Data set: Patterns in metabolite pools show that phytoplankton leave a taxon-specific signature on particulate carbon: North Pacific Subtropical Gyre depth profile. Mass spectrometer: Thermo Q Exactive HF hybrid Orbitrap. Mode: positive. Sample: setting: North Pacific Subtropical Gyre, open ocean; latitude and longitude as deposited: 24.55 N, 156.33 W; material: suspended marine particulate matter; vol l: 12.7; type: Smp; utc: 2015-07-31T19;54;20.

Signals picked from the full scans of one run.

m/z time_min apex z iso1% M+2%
182.058 0.75 1.7e5 - - -
190.108 0.75 1.5e5 - - -
218.984 0.75 1.1e5 - - -
129.979 0.75 1.1e5 - - -
149.063 0.75 3.9e5 - - -
175.119 0.75 3.8e5 - - -
134.081 0.75 3.3e5 - - -
168.100 0.75 2.9e5 - - -
111.040 0.75 2.8e5 - - -
102.536 0.75 2.0e5 - - -
120.988 0.75 2.0e5 - - -
121.032 0.75 2.0e5 - - -
316.855 0.75 1.6e5 - - -
229.938 0.75 1.4e5 - - -
145.061 0.75 1.4e5 - - -
122.548 0.75 1.4e5 - - -
211.080 0.76 4.5e5 - - -
156.085 0.76 4.0e5 - - -
270.978 0.76 3.5e5 - - -
283.163 0.76 2.9e5 - - -
116.048 0.76 2.8e5 - - -
94.066 0.76 1.7e5 - - -
278.901 0.76 1.7e5 - - -
90.527 0.76 5.0e5 - - -
162.076 0.76 3.2e5 - - -
146.981 0.76 2.7e5 - - -
130.087 0.76 2.2e5 - - -
231.971 0.77 3.9e5 - - -
142.035 0.77 2.5e5 - - -
147.113 0.77 2.4e5 - - -
299.960 0.77 2.4e5 - - -
148.061 0.77 2.0e5 - - -
233.969 0.77 2.0e5 - - -
368.805 0.77 1.6e5 - - -
185.092 0.77 1.4e5 - - -
207.069 0.77 1.4e5 - - -
116.082 0.77 1.3e5 - - -
114.040 0.77 1.2e5 - - -
291.069 0.77 1.1e5 - - -
326.806 0.77 1.1e5 - - -
380.770 0.77 1.1e5 - - -
448.758 0.77 8.4e4 - - -
118.123 0.77 5.0e5 - - -
102.092 0.77 5.0e5 - - -
189.124 0.77 4.6e5 - - -
128.119 0.77 4.3e5 - - -
218.139 0.77 4.2e5 - - -
113.108 0.77 3.8e5 - - -
148.097 0.77 3.0e5 - - -
133.098 0.77 2.7e5 - - -
213.124 0.77 2.4e5 - - -
130.134 0.77 2.1e5 - - -
95.044 0.77 2.1e5 - - -
158.081 0.77 2.0e5 - - -
191.054 0.77 1.9e5 - - -
273.916 0.77 1.9e5 - - -
143.118 0.77 1.9e5 - - -
382.767 0.77 1.8e5 - - -
145.097 0.77 1.6e5 - - -
141.102 0.77 1.5e5 - - -
428.761 0.77 1.5e5 - - -
116.108 0.77 1.3e5 - - -
186.897 0.77 1.3e5 - - -
372.799 0.77 1.2e5 - - -
158.129 0.77 1.2e5 - - -
213.036 0.77 1.2e5 - - -
200.859 0.77 1.1e5 - - -
318.792 0.77 1.0e5 - - -
181.072 0.77 8.7e4 - - -
258.836 0.77 7.8e4 - - -
254.824 0.78 4.5e5 - - -
256.984 0.78 4.3e5 - - -
129.103 0.78 4.2e5 - - -
302.814 0.78 3.1e5 - - -
131.118 0.78 2.7e5 - - -
148.043 0.78 2.5e5 - - -
120.102 0.78 2.4e5 - - -
145.035 0.78 2.3e5 - - -
242.858 0.78 2.3e5 - - -
153.077 0.78 1.8e5 - - -
316.777 0.78 1.8e5 - - -
312.783 0.78 1.7e5 - - -
304.811 0.78 1.6e5 - - -
120.066 0.78 1.6e5 - - -
290.848 0.78 1.5e5 - - -
101.108 0.78 1.3e5 - - -
418.732 0.78 1.3e5 - - -
308.763 0.78 1.1e5 - - -
250.804 0.78 1.1e5 - - -
304.829 0.78 1.1e5 - - -
246.853 0.78 1.0e5 - - -
275.853 0.78 9.2e4 - - -
306.826 0.78 8.8e4 - - -
430.758 0.78 8.6e4 - - -
140.118 0.78 8.4e4 - - -
244.958 0.78 4.5e5 1 20 83
292.785 0.78 2.8e5 - - -
258.818 0.78 2.8e5 - - -
186.061 0.78 2.8e5 - - -
314.780 0.78 2.8e5 - - -
360.773 0.78 2.3e5 - - -
300.817 0.78 2.1e5 - - -
234.827 0.78 2.1e5 - - -
372.739 0.78 2.0e5 - - -
352.741 0.78 1.9e5 - - -
166.054 0.78 1.8e5 - - -
219.134 0.78 1.7e5 - - -
290.788 0.78 1.6e5 - - -
362.770 0.78 1.6e5 - - -
374.736 0.78 1.6e5 - - -
246.145 0.78 1.4e5 - - -
232.830 0.78 1.4e5 - - -
336.860 0.78 1.3e5 - - -
430.698 0.78 1.3e5 - - -
358.776 0.78 1.3e5 - - -
174.871 0.78 1.2e5 - - -
420.729 0.78 1.2e5 - - -
440.726 0.78 1.2e5 - - -
384.765 0.78 1.2e5 - - -
348.747 0.78 1.2e5 - - -
163.046 0.78 1.2e5 - - -
432.695 0.78 1.2e5 - - -
282.835 0.78 1.2e5 - - -
288.851 0.78 1.1e5 - - -
340.794 0.78 1.1e5 - - -
370.742 0.78 1.0e5 - - -
408.703 0.78 9.8e4 - - -
486.719 0.78 9.4e4 - - -
215.897 0.78 9.0e4 - - -
296.780 0.78 8.5e4 - - -
316.795 0.78 7.7e4 - - -
260.833 0.78 7.6e4 - - -
270.870 0.78 7.2e4 - - -
153.016 0.78 6.0e4 - - -
152.141 0.79 2.9e5 - - -
177.058 0.79 2.3e5 - - -
260.936 0.79 2.3e5 - - -
294.782 0.79 2.1e5 - - -
350.744 0.79 1.9e5 - - -
262.933 0.79 1.9e5 - - -
248.953 0.79 1.2e5 - - -
348.807 0.79 9.9e4 - - -
221.942 0.79 9.8e4 - - -
237.920 0.79 9.7e4 - - -
406.766 0.79 8.5e4 - - -
144.005 0.79 8.5e4 - - -
426.763 0.79 8.5e4 - - -
354.738 0.79 8.0e4 - - -
247.129 0.80 4.7e5 - - -
176.033 0.80 1.9e5 - - -
260.197 0.80 1.6e5 - - -
176.066 0.80 1.4e5 - - -
357.166 0.80 1.4e5 - - -
233.150 0.80 1.3e5 - - -
239.917 0.80 1.0e5 - - -
110.072 0.80 8.5e4 - - -
156.984 0.80 1.6e5 - - -
260.161 0.80 1.2e5 - - -
399.145 0.81 4.7e5 - - -
113.071 0.81 4.2e5 - - -
122.072 0.81 4.2e5 - - -
136.001 0.81 3.0e5 - - -
127.073 0.81 2.4e5 - - -
146.093 0.81 2.2e5 - - -
123.056 0.81 1.7e5 - - -
156.113 0.81 1.6e5 - - -
128.082 0.81 1.5e5 - - -
99.980 0.81 1.2e5 - - -
137.998 0.81 1.2e5 - - -
154.098 0.81 9.5e4 - - -
208.530 0.81 4.4e5 - - -
223.057 0.81 4.3e5 - - -
244.014 0.81 3.7e5 - - -
162.998 0.81 3.6e5 - - -
141.047 0.81 3.5e5 - - -
166.087 0.81 3.4e5 - - -
244.093 0.81 3.3e5 - - -
226.550 0.81 3.2e5 - - -
136.062 0.81 2.9e5 - - -
198.008 0.81 2.8e5 - - -
304.923 0.81 2.4e5 - - -
237.032 0.81 2.4e5 - - -
206.037 0.81 2.3e5 - - -
142.008 0.81 2.2e5 - - -
221.081 0.81 2.1e5 - - -
216.519 0.81 2.1e5 - - -
217.535 0.81 2.1e5 - - -
243.059 0.81 2.0e5 - - -
127.087 0.81 2.0e5 - - -
266.075 0.81 1.9e5 - - -
282.928 0.81 1.9e5 - - -
454.979 0.81 1.9e5 - - -
180.070 0.81 1.9e5 - - -
248.961 0.81 1.8e5 - - -
224.982 0.81 1.8e5 - - -
185.049 0.81 1.7e5 - - -
119.988 0.81 1.7e5 - - -
188.053 0.81 1.6e5 - - -
183.034 0.81 1.6e5 - - -
229.079 0.81 1.6e5 - - -
